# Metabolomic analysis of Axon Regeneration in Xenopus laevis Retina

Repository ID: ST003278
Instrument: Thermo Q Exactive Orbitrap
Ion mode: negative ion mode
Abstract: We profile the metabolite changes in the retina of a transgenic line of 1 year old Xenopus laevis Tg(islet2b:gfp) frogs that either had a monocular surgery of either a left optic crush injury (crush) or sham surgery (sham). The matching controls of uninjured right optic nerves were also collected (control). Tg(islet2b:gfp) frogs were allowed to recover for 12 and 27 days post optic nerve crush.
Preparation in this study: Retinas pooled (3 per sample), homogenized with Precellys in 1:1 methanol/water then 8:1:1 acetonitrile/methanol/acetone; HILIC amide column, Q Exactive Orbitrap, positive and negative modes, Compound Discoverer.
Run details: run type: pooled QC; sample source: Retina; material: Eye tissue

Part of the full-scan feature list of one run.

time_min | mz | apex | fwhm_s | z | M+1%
4.67 | 438.2430 | 5.9e3 | 15 | - | -
4.69 | 195.8161 | 4.0e4 | 9 | - | -
4.69 | 223.7982 | 3.2e4 | 10 | 1 | 18
4.69 | 180.9723 | 3.2e4 | 6 | - | -
4.69 | 127.8962 | 2.9e4 | 10 | - | -
4.69 | 307.9605 | 1.8e4 | 9 | - | -
4.69 | 223.0833 | 8.8e3 | 9 | - | -
4.69 | 284.0808 | 7.3e3 | 16 | - | -
4.69 | 270.0652 | 6.8e3 | 10 | - | -
4.69 | 164.8316 | 6.4e3 | 5 | - | -
4.69 | 329.1525 | 5.7e3 | 10 | - | -
4.69 | 87.7165 | 5.3e3 | 7 | - | -
4.69 | 126.9039 | 4.8e3 | 15 | - | -
4.71 | 335.7966 | 4.8e3 | 13 | - | -
4.72 | 223.8491 | 8.2e4 | 7 | - | -
4.72 | 179.8412 | 6.5e4 | 8 | - | -
4.72 | 189.9309 | 6.1e4 | 12 | - | -
4.72 | 148.9488 | 4.6e4 | 6 | - | -
4.72 | 163.8461 | 4.2e4 | 9 | - | -
4.72 | 199.8090 | 3.9e4 | 14 | - | -
4.72 | 157.8621 | 2.6e4 | 5 | - | -
4.72 | 107.9926 | 2.4e4 | 4 | - | -
4.72 | 164.9265 | 2.3e4 | 8 | - | -
4.72 | 267.8480 | 1.8e4 | 12 | - | -
4.72 | 197.8160 | 1.7e4 | 9 | - | -
4.72 | 126.8798 | 1.7e4 | 10 | - | -
4.72 | 159.8592 | 1.7e4 | 7 | - | -
4.72 | 164.8384 | 1.7e4 | 6 | - | -
4.72 | 217.8596 | 1.6e4 | 32 | - | -
4.72 | 197.8814 | 1.6e4 | 10 | - | -
4.72 | 140.9170 | 1.4e4 | 7 | - | -
4.72 | 150.9460 | 1.4e4 | 12 | - | -
4.72 | 195.8833 | 1.3e4 | 19 | - | -
4.72 | 316.9479 | 1.3e4 | 12 | - | -
4.72 | 172.0926 | 1.2e4 | 10 | - | -
4.72 | 265.1479 | 1.1e4 | 36 | - | -
4.72 | 197.8211 | 9.9e3 | 10 | - | -
4.72 | 197.7331 | 9.8e3 | 15 | - | -
4.72 | 226.9656 | 9.5e3 | 7 | - | -
4.72 | 225.8462 | 9.1e3 | 7 | - | -
4.72 | 197.7916 | 8.4e3 | 22 | - | -
4.72 | 180.9885 | 7.6e3 | 17 | - | -
4.72 | 199.7940 | 6.3e3 | 15 | - | -
4.72 | 213.9820 | 5.9e3 | 17 | - | -
4.72 | 195.7973 | 5.0e3 | 19 | - | -
4.72 | 789.4437 | 4.3e3 | 14 | - | -
4.74 | 165.8356 | 2.4e4 | 31 | - | -
4.74 | 169.8327 | 5.4e3 | 18 | - | -
4.76 | 443.6782 | 7.9e4 | 7 | - | -
4.76 | 199.7996 | 6.5e4 | 13 | - | -
4.76 | 157.8715 | 6.5e4 | 4 | - | -
4.76 | 190.9278 | 6.4e4 | 8 | - | -
4.76 | 125.8980 | 6.3e4 | 10 | - | -
4.76 | 221.8001 | 4.9e4 | 10 | - | -
4.76 | 68.9944 | 4.4e4 | 14 | - | -
4.76 | 187.8603 | 3.3e4 | 13 | - | -
4.76 | 156.0557 | 3.3e4 | 6 | - | -
4.76 | 238.0928 | 3.1e4 | 38 | - | -
4.76 | 159.8685 | 2.5e4 | 14 | - | -
4.76 | 300.0966 | 2.1e4 | 15 | - | -
4.76 | 138.9199 | 2.1e4 | 8 | - | -
4.76 | 473.7063 | 1.9e4 | 9 | - | -
4.76 | 182.8959 | 1.8e4 | 10 | - | -
4.76 | 208.0591 | 1.8e4 | 7 | - | -
4.76 | 197.8351 | 1.5e4 | 12 | - | -
4.76 | 138.0186 | 1.5e4 | 9 | - | -
4.76 | 110.9988 | 1.2e4 | 15 | - | -
4.76 | 195.8370 | 1.1e4 | 25 | - | -
4.76 | 199.8124 | 1.1e4 | 8 | - | -
4.76 | 195.7371 | 1.0e4 | 13 | - | -
4.76 | 165.8431 | 9.0e3 | 7 | - | -
4.76 | 172.1474 | 8.2e3 | 27 | - | -
4.76 | 241.7578 | 8.1e3 | 37 | - | -
4.76 | 456.6736 | 7.9e3 | 6 | - | -
4.76 | 144.8934 | 7.8e3 | 7 | - | -
4.76 | 87.7180 | 7.7e3 | 10 | - | -
4.76 | 172.0265 | 7.1e3 | 7 | - | -
4.76 | 197.7933 | 6.9e3 | 7 | - | -
4.76 | 172.0948 | 6.6e3 | 15 | - | -
4.76 | 518.0742 | 6.6e3 | 9 | - | -
4.76 | 91.8757 | 6.6e3 | 12 | - | -
4.76 | 435.6916 | 6.1e3 | 21 | - | -
4.76 | 285.9085 | 6.1e3 | 13 | - | -
4.76 | 275.8240 | 5.4e3 | 10 | - | -
4.76 | 87.7214 | 5.4e3 | 22 | - | -
4.78 | 789.4893 | 9.0e3 | 7 | - | -
4.78 | 87.7202 | 8.4e3 | 7 | - | -
4.78 | 170.9434 | 7.3e3 | 7 | - | -
4.79 | 138.8591 | 8.0e4 | 10 | - | -
4.79 | 469.7124 | 5.6e4 | 7 | - | -
4.79 | 199.7992 | 5.3e4 | 5 | - | -
4.79 | 235.9258 | 4.4e4 | 31 | - | -
4.79 | 199.8095 | 3.1e4 | 34 | - | -
4.79 | 218.8167 | 2.7e4 | 10 | - | -
4.79 | 107.9926 | 2.4e4 | 20 | - | -
4.79 | 197.8144 | 2.3e4 | 10 | - | -
4.79 | 156.0558 | 2.1e4 | 3 | - | -
4.79 | 409.6559 | 2.0e4 | 7 | - | -
4.79 | 92.9267 | 1.9e4 | 6 | - | -
4.79 | 105.9592 | 1.9e4 | 17 | - | -
